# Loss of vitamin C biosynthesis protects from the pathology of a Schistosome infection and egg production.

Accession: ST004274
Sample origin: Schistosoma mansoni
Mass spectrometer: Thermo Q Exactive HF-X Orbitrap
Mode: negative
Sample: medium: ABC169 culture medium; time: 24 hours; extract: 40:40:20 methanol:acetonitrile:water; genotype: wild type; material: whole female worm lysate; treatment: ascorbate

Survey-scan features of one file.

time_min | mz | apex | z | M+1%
8.60 | 379.069 | 1.2e5 | - | -
8.60 | 105.038 | 1.1e5 | - | -
8.62 | 258.038 | 2.1e6 | 1 | 6
8.62 | 300.049 | 2.1e6 | 1 | 9
8.62 | 197.040 | 1.2e6 | - | -
8.62 | 282.033 | 9.7e5 | - | -
8.62 | 359.120 | 8.5e5 | - | -
8.62 | 261.059 | 6.2e5 | - | -
8.62 | 547.168 | 5.8e5 | 1 | 34
8.62 | 97.029 | 5.1e5 | - | -
8.62 | 221.012 | 5.1e5 | - | -
8.62 | 260.023 | 3.6e5 | - | -
8.62 | 167.026 | 3.4e5 | - | -
8.62 | 177.041 | 3.1e5 | - | -
8.62 | 83.014 | 3.0e5 | - | -
8.62 | 205.053 | 2.9e5 | - | -
8.62 | 199.072 | 2.6e5 | - | -
8.62 | 242.052 | 2.6e5 | - | -
8.62 | 225.062 | 2.2e5 | - | -
8.62 | 261.073 | 2.1e5 | - | -
8.62 | 265.019 | 2.1e5 | - | -
8.62 | 95.014 | 2.0e5 | - | -
8.62 | 463.093 | 1.9e5 | - | -
8.62 | 201.038 | 1.9e5 | - | -
8.62 | 213.150 | 1.7e5 | - | -
8.62 | 255.239 | 1.7e5 | - | -
8.62 | 471.079 | 1.5e5 | - | -
8.62 | 300.492 | 1.5e5 | - | -
8.62 | 209.030 | 1.4e5 | - | -
8.62 | 77.831 | 1.2e5 | - | -
8.62 | 194.046 | 1.2e5 | - | -
8.62 | 227.165 | 1.0e5 | - | -
8.62 | 207.045 | 9.6e4 | - | -
8.63 | 99.009 | 1.4e6 | - | -
8.63 | 85.029 | 4.2e5 | - | -
8.63 | 580.046 | 3.6e5 | - | -
8.63 | 171.041 | 3.2e5 | - | -
8.63 | 225.427 | 2.8e5 | - | -
8.63 | 325.184 | 2.4e5 | - | -
8.63 | 546.172 | 2.2e5 | - | -
8.63 | 280.020 | 2.1e5 | - | -
8.63 | 503.162 | 1.8e5 | - | -
8.63 | 406.902 | 1.5e5 | - | -
8.63 | 215.093 | 1.3e5 | - | -
8.63 | 293.010 | 1.2e5 | - | -
8.63 | 243.067 | 1.0e5 | - | -
8.65 | 164.979 | 1.3e6 | - | -
8.65 | 179.052 | 1.2e6 | - | -
8.65 | 382.100 | 9.2e5 | 1 | 19
8.65 | 179.099 | 8.1e5 | 1 | 11
8.65 | 165.015 | 7.6e5 | - | -
8.65 | 239.071 | 6.5e5 | - | -
8.65 | 159.030 | 5.0e5 | - | -
8.65 | 155.004 | 3.6e5 | - | -
8.65 | 111.009 | 3.5e5 | - | -
8.65 | 179.042 | 3.0e5 | - | -
8.65 | 179.071 | 2.6e5 | - | -
8.65 | 71.014 | 2.4e5 | - | -
8.65 | 277.033 | 2.0e5 | - | -
8.65 | 239.056 | 2.0e5 | - | -
8.65 | 119.011 | 1.9e5 | - | -
8.65 | 239.050 | 1.8e5 | - | -
8.65 | 275.125 | 1.7e5 | - | -
8.65 | 165.033 | 1.6e5 | - | -
8.65 | 317.110 | 1.4e5 | - | -
8.65 | 170.057 | 1.4e5 | - | -
8.65 | 255.157 | 1.4e5 | - | -
8.67 | 147.030 | 1.0e6 | - | -
8.67 | 193.035 | 4.6e5 | - | -
8.67 | 165.025 | 3.1e5 | - | -
8.67 | 161.049 | 2.6e5 | - | -
8.67 | 165.027 | 1.8e5 | - | -
8.67 | 116.972 | 1.4e5 | - | -
8.67 | 253.218 | 1.1e5 | - | -
8.69 | 101.024 | 2.0e6 | - | -
8.69 | 165.058 | 1.0e6 | - | -
8.69 | 274.105 | 7.6e5 | - | -
8.69 | 221.060 | 7.3e5 | - | -
8.69 | 290.099 | 6.3e5 | - | -
8.69 | 274.141 | 4.8e5 | - | -
8.69 | 93.035 | 3.7e5 | - | -
8.69 | 260.125 | 3.2e5 | - | -
8.69 | 255.237 | 3.0e5 | - | -
8.69 | 239.010 | 2.9e5 | - | -
8.69 | 123.009 | 2.1e5 | - | -
8.69 | 169.098 | 1.4e5 | - | -
8.69 | 223.020 | 1.3e5 | - | -
8.69 | 403.099 | 1.2e5 | - | -
8.69 | 113.061 | 1.1e5 | - | -
8.71 | 260.089 | 1.1e6 | 1 | 8
8.71 | 115.076 | 3.3e5 | - | -
8.71 | 196.073 | 1.7e5 | - | -
8.71 | 185.082 | 1.6e5 | - | -
8.71 | 596.020 | 1.5e5 | - | -
8.71 | 204.071 | 1.2e5 | - | -
8.71 | 145.087 | 1.1e5 | - | -
8.71 | 283.176 | 9.8e4 | - | -
8.73 | 164.980 | 1.1e6 | - | -
8.73 | 165.022 | 5.4e5 | - | -
8.73 | 673.202 | 3.3e5 | - | -
8.73 | 77.040 | 1.5e5 | - | -
8.73 | 347.121 | 9.5e4 | - | -
8.75 | 171.006 | 9.2e5 | - | -
8.75 | 165.015 | 6.8e5 | - | -
8.75 | 124.040 | 2.9e5 | - | -
8.75 | 179.014 | 2.5e5 | - | -
8.75 | 202.120 | 2.5e5 | - | -
8.75 | 121.005 | 2.1e5 | - | -
8.75 | 250.994 | 1.2e5 | - | -
8.75 | 158.970 | 1.2e5 | - | -
8.75 | 88.025 | 1.2e5 | - | -
8.75 | 248.024 | 1.2e5 | - | -
8.75 | 159.103 | 9.8e4 | - | -
8.77 | 165.059 | 9.3e5 | 1 | 9
8.77 | 337.001 | 2.4e5 | - | -
8.77 | 91.030 | 1.1e5 | - | -
8.77 | 194.906 | 9.9e4 | - | -
8.77 | 131.071 | 9.9e4 | - | -
8.77 | 164.035 | 9.3e4 | - | -
8.79 | 101.061 | 2.2e6 | - | -
8.79 | 374.157 | 7.4e5 | 1 | 18
8.79 | 219.062 | 3.4e5 | - | -
8.79 | 179.014 | 2.8e5 | - | -
8.79 | 88.056 | 1.6e5 | - | -
8.79 | 181.009 | 1.1e5 | - | -
8.79 | 89.040 | 1.0e5 | - | -
8.79 | 114.079 | 9.8e4 | - | -
8.81 | 106.041 | 7.6e5 | - | -
8.81 | 246.073 | 3.3e5 | - | -
8.81 | 83.025 | 3.0e5 | - | -
8.81 | 189.052 | 1.9e5 | - | -
8.81 | 343.995 | 1.8e5 | - | -
8.81 | 132.057 | 1.2e5 | - | -
8.83 | 174.041 | 5.6e5 | - | -
8.83 | 131.035 | 3.1e5 | - | -
8.83 | 109.041 | 2.5e5 | - | -
8.83 | 276.084 | 2.0e5 | - | -
8.83 | 201.052 | 1.6e5 | - | -
8.83 | 181.014 | 1.4e5 | - | -
8.83 | 137.003 | 1.3e5 | - | -
8.83 | 173.118 | 9.3e4 | - | -
8.84 | 164.979 | 4.3e5 | - | -
8.84 | 306.989 | 1.9e5 | - | -
8.84 | 401.130 | 1.1e5 | - | -
8.86 | 270.968 | 1.0e5 | - | -
8.88 | 147.030 | 6.4e5 | 1 | 10
8.88 | 165.059 | 4.0e5 | - | -
8.88 | 341.109 | 3.8e5 | - | -
8.88 | 228.063 | 1.8e5 | - | -
8.88 | 243.028 | 1.5e5 | - | -
8.88 | 644.030 | 1.1e5 | - | -
8.90 | 445.053 | 1.5e6 | 1 | 12
8.90 | 255.225 | 1.5e5 | - | -
8.90 | 413.124 | 9.2e4 | - | -
8.92 | 493.026 | 2.0e5 | - | -
8.92 | 303.095 | 1.8e5 | - | -
8.92 | 119.059 | 1.7e5 | - | -
8.92 | 421.006 | 1.5e5 | - | -
8.92 | 89.040 | 1.1e5 | - | -
8.94 | 291.084 | 9.7e5 | 1 | 11
8.94 | 324.946 | 2.4e5 | - | -
8.94 | 401.016 | 2.1e5 | - | -
8.94 | 255.309 | 1.3e5 | - | -
8.94 | 213.186 | 1.3e5 | - | -
8.94 | 352.997 | 1.2e5 | - | -
8.94 | 88.056 | 1.1e5 | - | -
8.96 | 135.045 | 9.2e5 | - | -
8.96 | 255.230 | 2.0e5 | - | -
8.96 | 288.950 | 1.2e5 | - | -
8.96 | 461.081 | 1.1e5 | - | -
8.98 | 338.989 | 2.1e6 | 1 | 6
8.98 | 246.968 | 4.8e5 | - | -
8.98 | 326.935 | 4.3e5 | - | -
8.98 | 335.018 | 3.8e5 | - | -
8.98 | 398.956 | 3.1e5 | - | -
8.98 | 374.132 | 2.0e5 | - | -
8.98 | 228.958 | 1.2e5 | - | -
8.98 | 264.979 | 1.1e5 | - | -
8.98 | 255.159 | 1.1e5 | - | -
8.98 | 348.001 | 1.0e5 | - | -
8.98 | 386.901 | 1.0e5 | - | -
8.98 | 114.034 | 1.0e5 | - | -
9.00 | 302.533 | 1.9e6 | 2 | 21
9.00 | 628.057 | 2.8e5 | - | -
9.00 | 103.040 | 1.2e5 | - | -
9.00 | 308.924 | 1.1e5 | - | -
9.02 | 194.947 | 2.8e6 | - | -
9.02 | 399.010 | 8.0e5 | - | -
9.02 | 382.550 | 4.9e5 | - | -
9.02 | 400.146 | 2.2e5 | - | -
9.02 | 119.037 | 2.2e5 | - | -
9.02 | 429.020 | 2.1e5 | - | -
9.02 | 605.797 | 1.1e5 | - | -
9.02 | 458.977 | 1.0e5 | - | -
9.02 | 144.992 | 9.5e4 | - | -
9.04 | 266.968 | 7.4e5 | - | -
9.04 | 726.034 | 1.3e5 | - | -
9.04 | 340.125 | 1.2e5 | - | -
9.04 | 383.052 | 1.1e5 | - | -
9.04 | 606.350 | 9.4e4 | - | -
9.06 | 180.067 | 2.8e5 | - | -
9.06 | 336.888 | 1.9e5 | - | -
9.06 | 348.971 | 1.3e5 | - | -
9.06 | 162.020 | 9.5e4 | - | -
9.07 | 178.973 | 7.6e5 | - | -
9.07 | 236.903 | 3.8e5 | - | -
9.07 | 138.980 | 2.5e5 | - | -
9.07 | 257.240 | 2.2e5 | - | -
9.07 | 386.956 | 1.8e5 | - | -
9.07 | 129.092 | 1.4e5 | - | -
9.07 | 449.153 | 1.3e5 | - | -
9.07 | 350.935 | 1.2e5 | - | -
9.07 | 766.108 | 1.2e5 | - | -
9.07 | 157.062 | 1.1e5 | - | -
9.07 | 360.876 | 1.0e5 | - | -
9.07 | 364.945 | 9.5e4 | - | -
9.09 | 101.061 | 2.4e6 | - | -
9.09 | 326.989 | 1.4e6 | 1 | 6
9.09 | 216.928 | 9.3e5 | - | -
9.09 | 334.880 | 5.0e5 | - | -
9.09 | 314.905 | 4.2e5 | - | -
9.09 | 459.031 | 4.1e5 | - | -
9.09 | 232.902 | 3.6e5 | - | -
9.09 | 414.846 | 2.2e5 | - | -
9.09 | 158.925 | 1.9e5 | - | -
9.09 | 308.058 | 1.7e5 | - | -
9.09 | 412.883 | 1.5e5 | - | -
9.09 | 285.271 | 1.5e5 | - | -
9.09 | 140.977 | 1.5e5 | - | -
9.09 | 334.975 | 1.5e5 | - | -
9.09 | 512.822 | 1.1e5 | - | -
9.09 | 399.046 | 1.0e5 | - | -
9.09 | 165.067 | 1.0e5 | - | -
9.11 | 174.947 | 1.4e6 | - | -
9.11 | 322.045 | 7.8e5 | 1 | 9
9.11 | 73.029 | 5.9e5 | - | -
9.11 | 292.924 | 5.7e5 | - | -
9.11 | 98.974 | 3.2e5 | - | -
9.11 | 137.036 | 1.6e5 | - | -
9.11 | 360.116 | 1.2e5 | - | -
9.11 | 434.864 | 1.1e5 | - | -
9.11 | 202.072 | 1.0e5 | - | -
9.11 | 196.951 | 9.9e4 | - | -
9.13 | 254.913 | 7.7e5 | - | -
9.13 | 357.000 | 7.6e5 | - | -
9.13 | 545.981 | 6.6e5 | - | -
9.13 | 96.988 | 6.6e5 | - | -
9.13 | 523.999 | 4.6e5 | 1 | 21
9.13 | 427.019 | 3.5e5 | - | -
9.13 | 78.972 | 2.7e5 | - | -
9.13 | 489.041 | 2.7e5 | - | -
9.13 | 853.052 | 2.7e5 | 1 | 31
9.13 | 289.116 | 2.4e5 | - | -
9.13 | 146.025 | 2.3e5 | - | -
9.13 | 255.228 | 2.3e5 | - | -
9.13 | 561.955 | 2.1e5 | - | -
9.13 | 198.918 | 2.1e5 | - | -
9.13 | 408.012 | 2.0e5 | - | -
9.13 | 190.018 | 1.9e5 | - | -
9.13 | 170.997 | 1.7e5 | - | -
9.13 | 96.960 | 1.7e5 | - | -
9.13 | 196.895 | 1.7e5 | - | -
9.13 | 86.025 | 1.6e5 | - | -
9.13 | 194.950 | 1.6e5 | - | -
9.13 | 330.879 | 1.4e5 | - | -
9.13 | 643.958 | 1.3e5 | - | -
9.13 | 352.861 | 1.2e5 | - | -
9.13 | 445.017 | 1.1e5 | - | -
9.13 | 132.946 | 1.0e5 | - | -
9.13 | 387.010 | 9.8e4 | - | -
9.13 | 117.043 | 9.7e4 | - | -
9.13 | 545.969 | 9.7e4 | - | -
9.15 | 347.040 | 1.2e6 | - | -
9.15 | 173.082 | 1.3e5 | - | -
9.15 | 207.015 | 1.1e5 | - | -
9.15 | 686.052 | 1.1e5 | - | -
9.15 | 158.082 | 1.0e5 | - | -
9.15 | 102.028 | 9.9e4 | - | -
9.17 | 508.012 | 4.2e5 | 1 | 26
9.17 | 425.859 | 2.7e5 | 3 | 92
9.17 | 463.978 | 2.3e5 | - | -
9.17 | 583.937 | 1.3e5 | - | -
9.17 | 96.976 | 1.2e5 | - | -
9.17 | 106.507 | 9.2e4 | - | -
9.19 | 175.025 | 1.5e6 | 1 | 7
9.19 | 448.004 | 6.6e5 | 1 | 9
9.19 | 106.041 | 4.6e5 | - | -
9.19 | 112.040 | 4.5e5 | - | -
9.19 | 164.980 | 4.0e5 | - | -
9.19 | 519.052 | 1.8e5 | - | -
9.19 | 119.011 | 1.3e5 | - | -
9.19 | 416.966 | 1.1e5 | - | -
9.19 | 88.025 | 1.1e5 | - | -
9.19 | 495.183 | 1.0e5 | - | -
9.21 | 139.043 | 8.4e5 | - | -
9.21 | 426.041 | 2.3e5 | - | -
9.21 | 165.057 | 2.2e5 | - | -
9.21 | 314.880 | 1.8e5 | - | -
9.21 | 426.182 | 1.8e5 | - | -
9.21 | 213.035 | 1.8e5 | - | -
9.21 | 181.014 | 1.7e5 | - | -
9.21 | 348.043 | 1.5e5 | - | -
9.21 | 166.015 | 9.3e4 | - | -
9.23 | 567.963 | 9.4e4 | - | -
9.25 | 316.954 | 2.5e5 | - | -
9.25 | 503.999 | 1.5e5 | - | -
9.27 | 378.981 | 2.1e5 | - | -
9.27 | 127.015 | 2.0e5 | - | -
9.27 | 89.044 | 1.6e5 | - | -
9.27 | 147.030 | 1.6e5 | - | -
9.27 | 234.914 | 1.6e5 | - | -
9.27 | 94.030 | 1.2e5 | - | -
9.28 | 165.015 | 1.9e5 | - | -
9.28 | 252.924 | 1.8e5 | - | -
9.30 | 298.932 | 1.1e5 | - | -
9.30 | 241.012 | 1.1e5 | - | -
9.30 | 88.025 | 9.4e4 | - | -
9.34 | 101.024 | 2.6e6 | - | -
9.34 | 101.061 | 2.1e6 | - | -
9.34 | 289.033 | 2.1e6 | 1 | 7
9.34 | 165.016 | 1.8e5 | - | -
9.34 | 119.059 | 1.5e5 | - | -
9.34 | 255.309 | 1.1e5 | - | -
9.34 | 89.040 | 9.8e4 | - | -
9.34 | 271.228 | 9.5e4 | - | -
9.36 | 165.059 | 2.9e5 | - | -
9.36 | 319.044 | 2.3e5 | - | -
9.36 | 165.023 | 1.9e5 | - | -
9.36 | 121.054 | 9.8e4 | - | -
9.38 | 94.981 | 2.3e6 | - | -
9.38 | 425.081 | 6.2e5 | 1 | 17
9.38 | 78.960 | 9.6e4 | - | -
9.40 | 368.059 | 1.0e5 | - | -
9.42 | 101.024 | 2.4e6 | - | -
9.42 | 103.004 | 3.2e5 | - | -
9.42 | 255.158 | 1.1e5 | - | -
9.48 | 164.980 | 3.1e5 | - | -
9.48 | 72.993 | 2.2e5 | - | -
9.48 | 237.988 | 1.5e5 | - | -
9.48 | 119.011 | 1.5e5 | - | -
9.48 | 374.157 | 1.4e5 | - | -
9.48 | 576.209 | 9.8e4 | - | -
9.50 | 302.065 | 2.1e5 | - | -
9.50 | 238.985 | 1.0e5 | - | -
9.52 | 165.021 | 3.5e5 | - | -
9.52 | 71.014 | 3.1e5 | - | -
9.54 | 89.026 | 4.0e5 | - | -
9.54 | 275.022 | 2.7e5 | - | -
9.54 | 392.943 | 1.8e5 | - | -
9.54 | 144.067 | 1.3e5 | - | -
9.54 | 89.040 | 1.0e5 | - | -
9.55 | 236.988 | 2.6e6 | 1 | 4
9.55 | 314.965 | 1.4e6 | - | -
9.55 | 235.992 | 6.2e5 | - | -
9.55 | 313.969 | 3.8e5 | - | -
9.55 | 164.981 | 2.7e5 | - | -
9.55 | 315.965 | 1.4e5 | - | -
9.55 | 316.962 | 1.1e5 | - | -
9.55 | 119.060 | 1.1e5 | - | -
9.55 | 582.252 | 1.0e5 | - | -
9.57 | 239.077 | 2.8e6 | - | -
9.57 | 74.025 | 6.3e5 | - | -
9.57 | 179.014 | 3.7e5 | - | -
9.57 | 165.015 | 2.4e5 | - | -
9.57 | 311.002 | 1.7e5 | - | -
9.59 | 165.057 | 1.7e5 | - | -
9.59 | 339.200 | 1.5e5 | - | -
9.59 | 297.153 | 1.3e5 | - | -
9.59 | 372.141 | 1.3e5 | - | -
9.59 | 141.019 | 1.3e5 | - | -
9.59 | 400.007 | 9.7e4 | - | -
9.61 | 384.033 | 1.6e5 | - | -
9.63 | 165.059 | 2.7e5 | - | -
9.63 | 378.981 | 1.7e5 | - | -
9.63 | 283.261 | 1.2e5 | - | -
9.63 | 147.030 | 1.1e5 | - | -
9.63 | 160.962 | 1.0e5 | - | -
9.65 | 565.048 | 2.6e6 | 1 | 17
9.65 | 535.037 | 5.1e5 | 1 | 20
9.65 | 519.052 | 3.2e5 | - | -
9.65 | 341.026 | 2.3e5 | - | -
9.65 | 165.015 | 2.3e5 | - | -
9.65 | 182.997 | 2.2e5 | - | -
9.65 | 587.030 | 1.6e5 | - | -
9.65 | 541.034 | 1.5e5 | - | -
9.65 | 210.008 | 1.3e5 | - | -
9.67 | 78.959 | 1.9e6 | - | -
9.67 | 536.113 | 6.9e5 | 1 | 20
9.67 | 337.000 | 3.9e5 | - | -
9.67 | 199.001 | 2.7e5 | - | -
9.67 | 357.000 | 2.1e5 | - | -
9.67 | 414.977 | 1.3e5 | - | -
9.67 | 300.979 | 1.0e5 | - | -
9.69 | 259.019 | 1.8e5 | - | -
9.69 | 147.030 | 1.3e5 | - | -
9.69 | 153.030 | 1.1e5 | - | -
9.71 | 101.061 | 2.0e6 | - | -
9.73 | 106.041 | 4.8e5 | - | -
9.75 | 239.077 | 2.7e6 | - | -
9.75 | 101.024 | 2.1e6 | - | -
